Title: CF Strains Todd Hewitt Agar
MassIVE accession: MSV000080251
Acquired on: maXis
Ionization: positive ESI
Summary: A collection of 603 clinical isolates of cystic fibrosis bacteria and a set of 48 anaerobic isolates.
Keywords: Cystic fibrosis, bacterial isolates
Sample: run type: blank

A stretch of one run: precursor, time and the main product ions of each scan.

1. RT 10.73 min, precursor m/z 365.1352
strong (>30%): 95.083 109.097 147.118 162.045 184.908 264.172 276.176 317.218 349.324 363.163 365.140

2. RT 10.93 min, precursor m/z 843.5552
strong (>30%): 87.048 200.119 203.132 235.161 258.170 258.210 342.200 536.991 748.458 841.184 843.555
medium (5-30%): 132.098 253.169 287.181

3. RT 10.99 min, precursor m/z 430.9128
strong (>30%): 158.963 243.073 428.299 429.283
medium (5-30%): 90.984 135.006 163.996 184.886 216.116 217.938 226.950 250.892 317.232 342.192

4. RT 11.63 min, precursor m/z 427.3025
strong (>30%): 427.302
medium (5-30%): 158.966 220.962 226.950 243.851 260.161 268.262 311.290 357.134 359.189 371.164 381.373 391.077 424.146

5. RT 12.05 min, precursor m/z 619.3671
strong (>30%): 619.367
medium (5-30%): 135.001 158.806 248.993 281.003 301.212 313.926 392.934 416.994 497.166 507.391 573.366 617.413 617.456

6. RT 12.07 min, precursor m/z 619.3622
strong (>30%): 619.366
medium (5-30%): 80.951 163.055 184.889 226.956 273.079 305.314 313.201 351.953 361.751 398.994 573.364 577.460 617.341

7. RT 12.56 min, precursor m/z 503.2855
strong (>30%): 503.282
medium (5-30%): 90.981 162.051 162.993 213.007 272.929 278.999 302.211 320.867 371.160 399.229 457.274 501.330 501.540

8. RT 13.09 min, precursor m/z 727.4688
strong (>30%): 685.434 686.441
medium (5-30%): 87.042 120.967 195.102 216.925 226.950 258.165 268.931 311.186 352.898 439.989 687.439 727.464

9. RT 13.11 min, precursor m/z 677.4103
strong (>30%): 677.407
medium (5-30%): 157.997 158.965 199.039 216.919 270.981 285.062 336.827 434.042 495.267 551.336 607.387 663.462 674.497

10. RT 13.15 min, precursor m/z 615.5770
strong (>30%): 615.580
medium (5-30%): 176.064 216.918 216.956 226.947 243.946 274.919 284.809 345.240 357.191 379.922 410.771 567.592 573.337

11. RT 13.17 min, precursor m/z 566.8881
strong (>30%): 158.965 226.953
medium (5-30%): 90.976 160.039 216.921 231.260 282.292 284.262 310.321 310.968 359.882 362.936 430.841 564.613

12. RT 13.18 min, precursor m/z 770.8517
strong (>30%): 158.965 226.951 362.926 430.912
medium (5-30%): 107.971 167.076 176.072 210.882 228.956 295.007 364.931 429.868 498.899 506.072

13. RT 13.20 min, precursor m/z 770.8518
strong (>30%): 226.950 362.926
medium (5-30%): 90.982 158.963 162.055 227.952 276.943 286.907 294.939 430.914 431.913 438.787 466.220 624.827

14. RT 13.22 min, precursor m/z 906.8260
strong (>30%): 226.951 362.926 430.914 498.897
medium (5-30%): 136.844 158.964 242.286 294.938 431.919 499.889 566.894 585.223 599.232 634.877
